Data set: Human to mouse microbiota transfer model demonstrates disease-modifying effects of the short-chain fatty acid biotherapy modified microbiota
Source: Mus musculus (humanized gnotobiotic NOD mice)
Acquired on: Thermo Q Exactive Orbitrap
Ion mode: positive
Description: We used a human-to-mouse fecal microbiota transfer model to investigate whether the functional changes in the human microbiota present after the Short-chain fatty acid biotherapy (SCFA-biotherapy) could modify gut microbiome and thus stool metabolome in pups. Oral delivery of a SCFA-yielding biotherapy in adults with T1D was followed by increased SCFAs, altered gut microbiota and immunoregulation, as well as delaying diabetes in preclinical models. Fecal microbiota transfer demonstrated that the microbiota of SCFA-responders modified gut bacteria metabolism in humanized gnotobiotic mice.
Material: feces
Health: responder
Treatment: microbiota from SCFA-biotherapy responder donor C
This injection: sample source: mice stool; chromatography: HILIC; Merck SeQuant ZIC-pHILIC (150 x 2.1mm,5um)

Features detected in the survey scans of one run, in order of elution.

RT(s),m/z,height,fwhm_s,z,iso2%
170,141.114,1.2e6,110,-,-
173,121.065,1.6e6,33,1,-
181,884.545,1.4e6,15,1,-
183,568.495,3.4e6,26,-,-
183,740.521,2.0e6,16,-,-
183,716.524,1.6e6,21,1,-
186,554.479,4.0e6,25,1,-
186,641.512,2.5e6,21,1,8
186,540.465,1.6e6,23,1,-
186,672.554,1.5e6,18,1,-
186,655.527,1.4e6,20,-,-
186,576.505,1.2e6,18,-,-
187,658.539,3.4e6,26,-,-
187,592.495,2.2e6,20,1,-
187,610.507,1.5e6,36,-,-
187,741.524,1.0e6,25,-,-
191,594.512,2.7e6,24,-,-
191,610.185,2.2e6,11,1,43
191,744.643,1.9e6,14,1,-
191,659.543,1.5e6,25,-,-
191,624.465,1.2e6,10,1,-
191,630.510,1.1e6,26,1,-
191,627.497,1.0e6,13,-,-
192,536.167,4.4e6,14,1,36
192,569.477,3.6e6,27,1,-
192,730.542,2.6e6,19,1,-
192,730.621,2.6e6,21,1,-
192,473.400,2.5e6,16,-,-
192,716.604,2.3e6,15,1,-
192,728.607,2.0e6,15,1,-
192,577.481,1.8e6,21,1,-
192,756.636,1.7e6,18,1,-
192,690.589,1.2e6,21,-,-
192,684.553,1.2e6,24,1,-
192,656.529,1.1e6,25,1,-
192,702.589,1.0e6,14,-,-
193,663.454,4.1e6,16,1,-
193,742.625,1.8e6,14,1,-
193,796.597,1.6e6,24,-,-
193,758.646,1.1e6,22,-,-
194,632.527,2.7e6,21,1,-
194,704.526,2.5e6,16,1,-
194,667.532,1.0e6,15,-,-
194,704.605,1.0e6,16,-,-
194,391.285,2.0e6,43,-,-
194,878.569,1.8e6,24,-,-
194,436.322,1.5e6,14,-,-
194,591.439,1.3e6,15,1,-
194,852.554,1.2e6,16,1,-
194,880.582,1.1e6,21,-,-
194,460.416,1.0e6,29,-,-
195,612.520,2.2e6,25,1,-
195,313.274,2.0e6,26,-,-
195,650.536,1.3e6,16,-,-
195,682.540,1.3e6,19,-,-
195,593.495,1.2e6,9,-,-
196,793.596,3.0e6,19,1,22
196,808.583,2.7e6,24,1,-
196,637.561,2.6e6,21,1,-
196,570.547,1.8e6,18,1,-
196,595.493,1.8e6,20,-,-
196,764.558,1.5e6,33,1,-
196,433.286,1.4e6,24,-,-
196,460.346,1.3e6,43,-,-
196,575.467,1.3e6,23,-,-
196,797.601,1.2e6,16,-,-
196,419.353,1.2e6,53,-,-
196,832.584,1.1e6,27,1,-
197,806.569,5.7e6,24,1,-
197,463.379,3.1e6,43,-,-
197,596.530,1.8e6,23,1,30
197,879.573,1.5e6,12,-,-
197,768.586,1.5e6,14,-,-
197,688.613,1.4e6,19,-,-
197,498.327,1.0e6,24,-,-
197,611.503,1.0e6,25,-,-
198,413.378,4.8e6,65,-,-
198,759.573,3.5e6,27,-,-
198,766.575,3.1e6,24,1,-
198,415.358,2.6e6,24,1,-
198,785.590,2.2e6,25,-,-
198,464.411,2.2e6,20,-,-
198,423.328,2.1e6,56,-,-
198,346.277,2.0e6,22,-,-
198,165.091,2.0e6,24,-,-
198,409.331,2.0e6,28,-,-
198,786.601,1.9e6,23,1,-
198,479.373,1.6e6,44,-,-
198,399.363,1.6e6,19,-,-
198,397.348,1.1e6,52,-,-
199,760.585,5.1e6,25,1,18
199,593.277,1.6e6,27,-,-
199,810.601,1.4e6,22,1,-
199,447.382,1.4e6,23,-,-
199,412.366,1.2e6,67,-,-
199,435.348,1.2e6,28,1,-
199,706.541,1.1e6,22,-,-
199,644.519,1.1e6,37,1,-
199,425.379,1.0e6,25,-,-
199,331.285,1.0e6,40,-,-
